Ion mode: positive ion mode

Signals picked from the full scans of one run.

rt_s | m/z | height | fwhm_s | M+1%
932 | 652.665 | 2.5e1 | 7 | -
932 | 572.508 | 2.2e1 | 11 | -
932 | 649.641 | 1.7e1 | 6 | -
932 | 504.443 | 1.2e1 | 5 | -
932 | 149.025 | 9.1e0 | 6 | -
932 | 564.550 | 4.8e1 | 4 | -
932 | 650.653 | 3.4e1 | 16 | -
932 | 549.519 | 2.5e1 | 3 | -
932 | 286.906 | 1.9e1 | 5 | -
933 | 520.482 | 3.1e1 | 4 | -
933 | 527.526 | 2.1e1 | 7 | -
933 | 482.468 | 2.1e1 | 4 | -
933 | 535.498 | 1.9e1 | 4 | -
933 | 457.339 | 1.8e1 | 4 | -
933 | 500.506 | 1.5e1 | 5 | -
933 | 207.011 | 6.1e0 | 3 | -
933 | 142.990 | 3.2e1 | 6 | -
933 | 602.565 | 3.0e1 | 3 | -
933 | 586.536 | 2.9e1 | 4 | -
933 | 795.532 | 1.2e1 | 6 | -
933 | 703.671 | 1.0e1 | 4 | -
934 | 648.631 | 3.9e1 | 6 | -
934 | 637.638 | 2.4e1 | 6 | -
934 | 664.667 | 2.3e1 | 9 | -
934 | 659.624 | 1.4e1 | 6 | -
934 | 102.507 | 8.6e0 | 8 | -
934 | 576.544 | 4.5e1 | 11 | -
934 | 554.565 | 4.0e1 | 5 | -
934 | 526.532 | 3.9e1 | 6 | -
934 | 604.563 | 3.7e1 | 3 | -
934 | 484.469 | 3.0e1 | 8 | -
934 | 589.529 | 2.5e1 | 4 | -
934 | 494.461 | 2.4e1 | 4 | -
934 | 521.484 | 1.8e1 | 8 | -
934 | 665.671 | 1.7e1 | 3 | -
934 | 631.577 | 1.3e1 | 4 | -
934 | 113.963 | 1.3e1 | 6 | -
934 | 101.965 | 9.3e0 | 5 | -
935 | 554.558 | 3.8e1 | 5 | -
935 | 496.485 | 3.4e1 | 7 | -
935 | 660.631 | 3.3e1 | 4 | 61
935 | 528.533 | 1.9e1 | 3 | -
935 | 588.550 | 3.5e1 | 4 | -
935 | 523.505 | 1.6e1 | 3 | -
935 | 341.264 | 1.5e1 | 6 | -
935 | 670.628 | 1.4e1 | 7 | -
935 | 137.960 | 1.2e1 | 3 | -
935 | 499.509 | 1.0e1 | 4 | -
936 | 622.620 | 5.0e1 | 10 | -
936 | 165.990 | 3.0e1 | 11 | -
936 | 140.962 | 2.6e1 | 4 | -
936 | 514.530 | 1.8e1 | 2 | -
936 | 533.476 | 1.7e1 | 4 | -
936 | 639.132 | 6.1e0 | 5 | -
936 | 520.485 | 2.7e1 | 6 | -
936 | 690.694 | 2.5e1 | 6 | -
936 | 666.692 | 2.0e1 | 3 | -
936 | 715.191 | 1.6e1 | 4 | -
936 | 125.972 | 1.3e1 | 5 | -
937 | 590.551 | 4.7e1 | 7 | -
937 | 486.498 | 1.2e1 | 5 | -
937 | 597.623 | 1.1e1 | 4 | -
937 | 109.520 | 1.0e1 | 4 | -
937 | 574.529 | 3.6e1 | 5 | -
937 | 591.564 | 2.6e1 | 6 | -
937 | 563.528 | 2.4e1 | 8 | -
937 | 861.473 | 1.1e1 | 3 | -
938 | 510.485 | 4.6e1 | 3 | -
938 | 582.585 | 4.2e1 | 15 | -
938 | 522.495 | 3.8e1 | 6 | -
938 | 581.571 | 2.7e1 | 7 | -
938 | 482.460 | 2.4e1 | 5 | -
938 | 480.454 | 1.9e1 | 6 | -
938 | 113.967 | 1.1e1 | 5 | -
938 | 618.596 | 3.9e1 | 4 | -
938 | 525.509 | 3.0e1 | 4 | -
938 | 182.193 | 2.9e1 | 9 | -
938 | 506.469 | 2.6e1 | 5 | -
938 | 651.645 | 2.5e1 | 4 | -
938 | 103.958 | 2.1e1 | 9 | -
938 | 587.519 | 1.5e1 | 6 | -
938 | 124.967 | 1.0e1 | 3 | -
939 | 610.623 | 3.8e1 | 12 | -
939 | 579.566 | 3.2e1 | 3 | -
939 | 496.490 | 2.9e1 | 3 | -
939 | 532.487 | 2.3e1 | 4 | -
939 | 600.552 | 2.2e1 | 4 | -
939 | 730.688 | 1.3e1 | 4 | -
939 | 624.642 | 3.9e1 | 4 | -
939 | 602.556 | 3.8e1 | 6 | -
939 | 539.527 | 2.8e1 | 5 | -
939 | 546.497 | 2.6e1 | 9 | -
939 | 661.646 | 1.6e1 | 3 | -
940 | 115.967 | 4.0e1 | 7 | -
940 | 453.793 | 2.9e1 | 4 | -
940 | 286.906 | 1.6e1 | 5 | -
940 | 612.494 | 1.3e1 | 5 | -
940 | 562.524 | 4.9e1 | 4 | -
940 | 591.550 | 2.7e1 | 4 | -
940 | 927.235 | 2.2e1 | 9 | -
